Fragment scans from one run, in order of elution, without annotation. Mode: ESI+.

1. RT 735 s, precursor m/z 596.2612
strong (>30%): 596.2547
medium (5-30%): 122.0691 282.1834 314.0980 315.0917 333.0966 372.1395 577.3397 578.3317 593.3373

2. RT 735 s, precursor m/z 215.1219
strong (>30%): 91.0511 95.0776 102.0410 107.0481 115.0537 120.0419 121.0622 128.0413 131.0490 199.0882

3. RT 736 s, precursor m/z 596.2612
strong (>30%): 596.2619
medium (5-30%): 274.1253 288.0860 292.9965 314.1065 315.0965 333.0950 372.1387 535.0956 577.3353

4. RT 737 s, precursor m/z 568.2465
strong (>30%): 568.2414
medium (5-30%): 269.1101 271.0897 285.1008 345.1258 377.1416
weak (<5%): 130.0664 292.1101 378.1418 566.1395

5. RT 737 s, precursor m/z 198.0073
strong (>30%): 96.0032 100.0697 107.0485 110.0109 113.0527 122.0121 126.9634 127.0638 127.9754 153.9802

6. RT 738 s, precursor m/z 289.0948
strong (>30%): 116.0513 130.0628 144.0573 261.1004 263.1261 287.1320
medium (5-30%): 134.0544 162.0538 269.0942 271.1303

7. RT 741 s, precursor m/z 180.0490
strong (>30%): 91.0491 104.0439 109.0130 117.0587 118.0644 137.0208 138.0228 180.0464
medium (5-30%): 94.0452 108.0841

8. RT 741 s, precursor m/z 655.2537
strong (>30%): 160.0780 289.0869 307.1254 312.1270 344.1461 363.1221 366.1388 383.1002 387.1220 653.2479

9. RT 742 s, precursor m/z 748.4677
strong (>30%): 748.4626
weak (<5%): 333.1270 475.0797 602.4075 603.4048 686.2907 687.3012 746.2589

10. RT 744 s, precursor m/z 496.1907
strong (>30%): 160.0756 273.0905 295.0858 347.1363
medium (5-30%): 142.0710 299.0775 303.1291 392.0522 414.2907 478.2802

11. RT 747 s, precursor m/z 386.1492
strong (>30%): 277.0020 386.1469
medium (5-30%): 105.0760 117.0900 298.0811 305.0848 352.0100 368.1417 370.1247 384.1617

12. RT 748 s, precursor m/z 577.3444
strong (>30%): 559.3280 560.3357 577.3412
medium (5-30%): 110.0698 122.0673 123.0758 124.0843 277.2195 281.1055 283.1192

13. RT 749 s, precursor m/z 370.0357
strong (>30%): 352.0244
medium (5-30%): 262.0092 276.0303 293.9790 309.0031 324.0291 353.0253 354.0196 370.0348
weak (<5%): 305.0288

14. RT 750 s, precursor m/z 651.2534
strong (>30%): 328.0610 619.2193 620.2248
medium (5-30%): 310.0528 329.0719 351.1249 367.1082 370.0328 621.2173 649.2435

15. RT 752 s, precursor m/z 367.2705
strong (>30%): 293.9815 305.0896 324.0268 347.0975 352.0255 365.1461
medium (5-30%): 120.0409 146.0511 304.0940 349.1549

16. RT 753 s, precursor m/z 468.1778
strong (>30%): 132.0766 378.1581 466.2011
medium (5-30%): 269.1139 292.1055 294.1112 308.1179 335.0992 379.1456 405.1244

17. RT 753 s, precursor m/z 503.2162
strong (>30%): 291.1104 381.1041
medium (5-30%): 276.0886 292.1216 332.9886 382.1146 397.1673 407.1003 468.1675 501.1444

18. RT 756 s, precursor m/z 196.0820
strong (>30%): 89.0391 91.0468 93.0526 103.0472 122.1077 127.9663 130.0249 137.0526 148.0562 149.0400

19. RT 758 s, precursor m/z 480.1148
strong (>30%): 136.0620 403.0321 405.0305 480.1164
medium (5-30%): 120.0398 148.0664 276.9995 353.1529 404.0340 478.2130

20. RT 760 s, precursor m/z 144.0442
strong (>30%): 113.0346 114.0266 116.0523 128.0528
medium (5-30%): 76.1034 92.0077 92.9040 112.0142

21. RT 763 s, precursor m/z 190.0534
strong (>30%): 103.0512 104.0457 134.0543
medium (5-30%): 91.0357 92.0553 105.0609 106.0649 133.0484 142.0603

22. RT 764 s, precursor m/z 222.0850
strong (>30%): 104.0476 105.0523 120.0413
medium (5-30%): 91.0523 106.0598 117.0595 118.0593 133.0497 134.0561 146.0594

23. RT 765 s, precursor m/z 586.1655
strong (>30%): 586.1696
medium (5-30%): 270.1035 298.1033 299.1037 300.1069 396.1208 397.1167 554.1398 584.2183
weak (<5%): 271.0822

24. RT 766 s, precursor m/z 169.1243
strong (>30%): 89.0279 93.0541 110.0527 115.0523
medium (5-30%): 116.0492

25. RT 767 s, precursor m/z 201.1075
strong (>30%): 104.0603 109.1038 119.0348 120.0383
medium (5-30%): 100.0749 105.0602 132.0478 132.9548 158.0608 160.0547

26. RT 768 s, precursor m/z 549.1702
strong (>30%): 549.1696
medium (5-30%): 367.1042 395.1223 397.1066 415.1041 427.0986 429.0923 502.1046 531.1467 547.2825

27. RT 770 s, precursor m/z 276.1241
strong (>30%): 97.0602 108.0522 116.0500 121.0684 130.0582 136.0380 242.9559 255.9811 257.0941 274.1018

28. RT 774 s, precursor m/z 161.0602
strong (>30%): 89.0217 91.0511 105.0658 115.0499 121.0547 133.0638 161.0641
medium (5-30%): 115.9909 118.0402

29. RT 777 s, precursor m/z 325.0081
strong (>30%): 261.0030
medium (5-30%): 91.0506 111.0367 124.0324 138.0480 262.0149 276.1255 308.0932 309.1015
weak (<5%): 263.0001

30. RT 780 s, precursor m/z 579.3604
strong (>30%): 559.3292 579.3566
medium (5-30%): 110.0690 122.0683 123.0770 124.0864 281.1005 283.1183 560.3312 577.3339

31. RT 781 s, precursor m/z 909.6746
strong (>30%): 398.3411 399.3440 400.3456
medium (5-30%): 401.3505

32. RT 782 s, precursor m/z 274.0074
strong (>30%): 110.0004 120.9978 122.0032 123.0155 124.0120 126.0343 136.0125 137.0202 255.9779 258.9761

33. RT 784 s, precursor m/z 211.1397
strong (>30%): 65.0342 97.0324 103.0596 105.0745 106.0586 113.0504 114.0858 115.0521 117.0602 154.0705

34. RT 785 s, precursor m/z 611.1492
strong (>30%): 611.1506
medium (5-30%): 261.0296 398.3390 399.3387
weak (<5%): 289.0849 301.0950 417.3294 431.1804 457.0586 609.2164

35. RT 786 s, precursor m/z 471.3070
strong (>30%): 102.0880 471.3011
medium (5-30%): 292.9980 329.0596 344.1059 423.0596 424.0682 469.2295
weak (<5%): 361.0539 442.1318

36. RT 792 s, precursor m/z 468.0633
strong (>30%): 293.0009 422.0526
medium (5-30%): 276.9910 289.1233 293.1004 305.0784 316.1095 324.0623 423.0502 466.1712

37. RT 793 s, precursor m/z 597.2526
strong (>30%): 130.0643 160.0752 309.1225
medium (5-30%): 117.0582 145.0495 161.0726 265.0601 398.3357 582.1880 595.2008

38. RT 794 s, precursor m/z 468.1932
strong (>30%): 91.0515 130.0640 292.9996 305.0894 317.1126 335.1261 347.1398 422.0476 466.2093 466.3438

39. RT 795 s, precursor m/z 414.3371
strong (>30%): 414.3359
medium (5-30%): 98.0924 412.3190
weak (<5%): 264.0729 271.0934 271.1928 281.0465 382.3143 396.3188 397.2951

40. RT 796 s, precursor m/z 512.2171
strong (>30%): 160.0724 273.0943 303.1107 307.1178 335.1391 416.1347 480.1861
medium (5-30%): 282.1063 305.1228 321.1246

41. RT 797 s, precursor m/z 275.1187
strong (>30%): 259.0825 260.0908 261.0936 273.1167 275.1186
medium (5-30%): 102.0508 115.0526 131.0947 259.1860 272.1165

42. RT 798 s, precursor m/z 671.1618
strong (>30%): 320.9901 351.1663 382.1439 398.3402 399.3372 669.2307
medium (5-30%): 160.0706 330.1003 334.1683 641.2042

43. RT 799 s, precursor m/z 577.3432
strong (>30%): 577.3389
medium (5-30%): 110.0714 123.0783 124.0856 283.1224 559.3242
weak (<5%): 122.0708 277.2133 560.3376 575.3480

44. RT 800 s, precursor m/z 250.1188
strong (>30%): 102.0373 103.0356 106.0700 107.0251 117.0575 121.0686 130.0654 134.0418 147.1076 195.0883

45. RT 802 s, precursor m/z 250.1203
strong (>30%): 105.0294 107.0352 134.0443 182.0462
medium (5-30%): 109.0517 115.0453 119.0281 145.0979 151.0172 165.0118

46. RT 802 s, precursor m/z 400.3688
strong (>30%): 98.0931 398.3416
weak (<5%): 99.0959 105.0676 107.0842 109.1011 126.1263

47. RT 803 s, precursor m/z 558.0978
strong (>30%): 264.0741 296.1017 413.0435
medium (5-30%): 265.0816 390.0348 414.0457 415.0430 477.0811 524.0771 525.0914

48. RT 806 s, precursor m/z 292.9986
strong (>30%): 259.9755 260.9682 275.0570 277.1079
medium (5-30%): 93.0568 109.0450 117.0724 128.0468 261.0842 292.9981

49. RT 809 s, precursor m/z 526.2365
strong (>30%): 526.2316
medium (5-30%): 120.0418 269.1088 285.1056 303.1126 318.1234 331.1362 335.1389 347.1375 494.2020

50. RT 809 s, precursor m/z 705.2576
strong (>30%): 705.2544
medium (5-30%): 396.0829 400.3571 424.0816 481.1366 686.2979
weak (<5%): 291.1142 363.1307 482.1442 703.2411

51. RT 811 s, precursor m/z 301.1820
strong (>30%): 282.1125
medium (5-30%): 91.0506 105.0654 107.0879 253.0707 271.0849 283.1089 285.1386
weak (<5%): 113.0569 273.2155

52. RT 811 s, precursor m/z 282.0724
strong (>30%): 282.0691
medium (5-30%): 267.0447
weak (<5%): 92.0514 95.0136 97.0925 126.0900 154.0564 266.0419 268.0429 269.0489

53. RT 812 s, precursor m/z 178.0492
strong (>30%): 117.0555 118.0695 120.0486
medium (5-30%): 89.0374 92.0456 95.0033 131.0633
weak (<5%): 92.9874 116.9716

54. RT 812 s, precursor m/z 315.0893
strong (>30%): 313.0753 315.0898
medium (5-30%): 117.0529 282.0643 297.1057 298.0522 300.0616
weak (<5%): 130.0571 283.0779 285.0466

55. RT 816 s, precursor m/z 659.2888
strong (>30%): 659.2816
medium (5-30%): 341.1698 400.3601
weak (<5%): 160.0824 279.1083 301.1107 315.1078 436.1733 639.2207 657.1104

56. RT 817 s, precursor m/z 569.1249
strong (>30%): 261.0052 551.1074 569.1248
medium (5-30%): 262.0075 263.0017 291.1141 309.1202 317.1205 552.1284 567.1894

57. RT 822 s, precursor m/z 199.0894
strong (>30%): 102.0455 103.0526 113.0297 115.0453 116.0464 117.0600 128.0470 129.0585 130.0626
medium (5-30%): 199.0871

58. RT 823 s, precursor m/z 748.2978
strong (>30%): 333.1187 686.2983 687.2999
medium (5-30%): 287.0883 305.0908 315.1102 334.1254 400.3518 688.2975 748.2958

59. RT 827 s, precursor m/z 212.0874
strong (>30%): 113.0383 140.0490
medium (5-30%): 98.0561 103.0554 114.0303 115.0521 139.0428 141.0547 142.0591 168.0646

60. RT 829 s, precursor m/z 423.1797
strong (>30%): 117.0587 353.2450 371.2590 372.2604 389.2660 391.1616 407.2812
medium (5-30%): 145.0520 160.0715 335.2441

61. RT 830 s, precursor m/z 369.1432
strong (>30%): 130.0617 266.0798
medium (5-30%): 104.0748 267.0887 287.0826 288.0879 303.1096 305.0855 353.2298 369.1455

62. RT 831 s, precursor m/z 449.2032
strong (>30%): 262.0956 286.0968 302.0253 307.1247 355.0613 383.0735 429.1381 431.1880 432.1475 447.1723

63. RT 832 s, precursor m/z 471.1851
strong (>30%): 471.1814
medium (5-30%): 281.1003 299.1122 367.1324 385.1497
weak (<5%): 282.1003 368.1443 386.1555 392.1441 469.1789

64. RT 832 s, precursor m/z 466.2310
strong (>30%): 155.0700 259.1188 277.1300 345.1520 363.1622
medium (5-30%): 277.0112 327.1400 346.1550 364.1625 464.2862

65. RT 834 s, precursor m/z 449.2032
strong (>30%): 120.0402 130.0654 155.0724 259.1334 292.0865 343.1223 387.1156 402.1036 404.0934 447.2927

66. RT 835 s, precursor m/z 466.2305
strong (>30%): 155.0685 259.1183 277.1259 345.1552 363.1632
medium (5-30%): 130.0633 276.9986 346.1574 431.1981 464.2827

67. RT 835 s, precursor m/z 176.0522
strong (>30%): 91.0543 105.0640 118.0613
medium (5-30%): 89.0393 115.0414 116.0413 117.0521 120.0386 129.0559 142.0578

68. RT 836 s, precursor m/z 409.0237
strong (>30%): 392.1302 409.0213
medium (5-30%): 289.0999 299.0380 342.9813 375.0153 379.1265 390.0181 391.0290 393.1422

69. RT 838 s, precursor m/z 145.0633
strong (>30%): 91.0548 113.0288 126.0481
medium (5-30%): 115.0223 117.0640

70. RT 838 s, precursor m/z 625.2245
strong (>30%): 160.0766 402.0920 434.1202 593.1979 594.2053 623.2238
medium (5-30%): 299.1051 370.0716 414.3385 622.1933

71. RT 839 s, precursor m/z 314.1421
strong (>30%): 312.1097
medium (5-30%): 91.0496 105.0618 106.0625 111.0281 118.0640 121.0308 134.0565 146.0660 266.1297

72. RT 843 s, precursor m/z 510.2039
strong (>30%): 510.2019
medium (5-30%): 277.0976 346.1320 347.1384 406.1515 465.1640
weak (<5%): 345.1270 360.1417 400.1414 446.1480

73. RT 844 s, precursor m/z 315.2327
strong (>30%): 279.2119 297.2229 298.2250
medium (5-30%): 91.0487 94.0598 103.0459 105.0620 106.0629 296.2245 297.0280

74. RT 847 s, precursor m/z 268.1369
strong (>30%): 103.0515
medium (5-30%): 91.0485 102.0397 104.0545 121.0645 131.0472
weak (<5%): 92.0520 93.0657 122.0669 132.0497

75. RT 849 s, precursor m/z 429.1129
strong (>30%): 264.0640 284.0587 340.0635 353.1130
medium (5-30%): 266.0480 282.0755 285.0583 341.0647 354.1161
weak (<5%): 265.0639

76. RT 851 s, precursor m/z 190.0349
strong (>30%): 103.0406 119.9992
medium (5-30%): 104.0508 115.9613 117.0592 118.0655 128.0566 134.0201 141.1226 148.0014

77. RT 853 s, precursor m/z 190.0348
strong (>30%): 93.9833 96.0003 103.0406 104.0379 115.0450 116.0559 117.0476 119.9960
medium (5-30%): 147.0324 151.9914

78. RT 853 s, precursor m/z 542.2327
strong (>30%): 542.2293
medium (5-30%): 117.0617 261.0979 303.1066 319.1075 321.1190 351.1321 452.2007 466.2005 494.1942

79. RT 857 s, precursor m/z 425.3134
strong (>30%): 102.0969 105.0706 335.2300 352.2717 353.2573 370.2724 379.0927 380.1210 406.2875 409.0211

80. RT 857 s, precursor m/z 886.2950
strong (>30%): 266.0921 321.0719 368.0883 412.2815 423.1263 456.0642 470.1039 471.1022 484.1360 531.0815

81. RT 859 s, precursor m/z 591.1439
strong (>30%): 331.1380 591.1391
medium (5-30%): 261.0055 332.1274 333.1369 413.3072
weak (<5%): 263.0073 292.9919 348.1361 371.0750

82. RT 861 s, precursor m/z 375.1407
strong (>30%): 375.1420
medium (5-30%): 95.0778 105.0702 114.0506 130.0629 312.2107 316.1158 328.1186 356.0919 373.1555

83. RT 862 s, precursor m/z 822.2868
strong (>30%): 333.1237 334.1243 760.2816 761.2830 762.2775
medium (5-30%): 305.0918 315.1175 335.1278 763.2735 822.2745

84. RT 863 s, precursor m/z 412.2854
strong (>30%): 279.0947 321.1307 338.2538 339.2590 356.2816 377.1540
medium (5-30%): 91.0468 305.0948 317.1236 394.2992

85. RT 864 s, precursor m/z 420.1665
strong (>30%): 374.1591 420.1644
medium (5-30%): 130.0605 136.0474 261.0796 277.0990 303.1088 375.1588 387.2508 418.1909

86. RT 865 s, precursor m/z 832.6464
strong (>30%): 337.2523 354.2783 355.2805 408.3100 409.3125 815.6125 816.6149 817.6169
medium (5-30%): 338.2547 372.2887

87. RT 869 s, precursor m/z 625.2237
strong (>30%): 160.0740 354.2780 402.1010 403.1015 434.1288 593.1926 625.2182
medium (5-30%): 350.1584 370.0753 623.3956

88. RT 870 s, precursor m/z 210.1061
strong (>30%): 115.0525 117.0566
medium (5-30%): 98.0568 116.0508 128.0578 142.0545 143.0593
weak (<5%): 89.0433 130.0688 140.0624

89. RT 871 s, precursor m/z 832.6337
strong (>30%): 337.2506 354.2776 355.2811 372.2867 408.3098 409.3123 816.6146
medium (5-30%): 338.2523 815.6124 817.6180

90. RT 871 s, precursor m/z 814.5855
strong (>30%): 354.2768 408.3095 409.3118
medium (5-30%): 319.2426 337.2516 338.2541 355.2725 372.2871 373.2844 390.2982

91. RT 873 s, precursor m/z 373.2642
strong (>30%): 355.2646
medium (5-30%): 105.0675 107.0834 119.0829 270.2401 319.2363 337.2498 354.2779 356.2718 357.2567

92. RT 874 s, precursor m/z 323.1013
strong (>30%): 295.1087
medium (5-30%): 296.1113
weak (<5%): 109.0526 130.0701 263.0751 267.1149 273.1002 297.1172 305.1332 321.0220

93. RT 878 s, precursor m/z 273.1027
strong (>30%): 117.0559 255.0876 273.1013
medium (5-30%): 100.0710 115.0284 118.0596 127.0673 128.9998 157.0889 256.0956

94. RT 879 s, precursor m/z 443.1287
strong (>30%): 298.0753
medium (5-30%): 264.0669 280.0629 282.0749 299.0784 300.0746 340.0638 367.1292
weak (<5%): 326.0672 368.1318

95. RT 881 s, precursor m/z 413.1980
strong (>30%): 130.0644 296.1364
medium (5-30%): 131.0716 297.1409
weak (<5%): 98.0967 103.0533 267.1428 284.1216 298.1505 411.3003

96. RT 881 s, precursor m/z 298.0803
strong (>30%): 140.0506 280.1053
medium (5-30%): 91.0504 117.0636 132.0492 134.0447 167.0602 195.0315 281.0999 296.1293

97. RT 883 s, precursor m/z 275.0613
strong (>30%): 94.9869 95.9952 97.0147 98.9866 105.0556 109.0734 115.0342 117.0497 187.0419 273.1499

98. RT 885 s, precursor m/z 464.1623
strong (>30%): 344.1190 345.1240 418.1574 464.1642
medium (5-30%): 343.1264 346.1181 386.1195 402.0992 405.1374 432.1194

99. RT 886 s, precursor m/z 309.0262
strong (>30%): 97.0071 277.0019
medium (5-30%): 98.0120 109.0157 110.9944 113.0131 125.0054 130.9986 278.0038 278.9994

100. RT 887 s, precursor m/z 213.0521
strong (>30%): 98.0543 107.0820 115.0609 119.0582 129.0368 130.0466
medium (5-30%): 102.0244 104.0459 121.0995 147.0588

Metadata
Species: Paracoccus homiensis
Acquired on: micrOTOF-Q II
Sample: method: C18 reverse phase, ESI positive, micrOTOF-Q II; medium: A1 liquid medium; insecticidal activity class: C; material: bacterial culture extract; extract: ethyl acetate
Dataset: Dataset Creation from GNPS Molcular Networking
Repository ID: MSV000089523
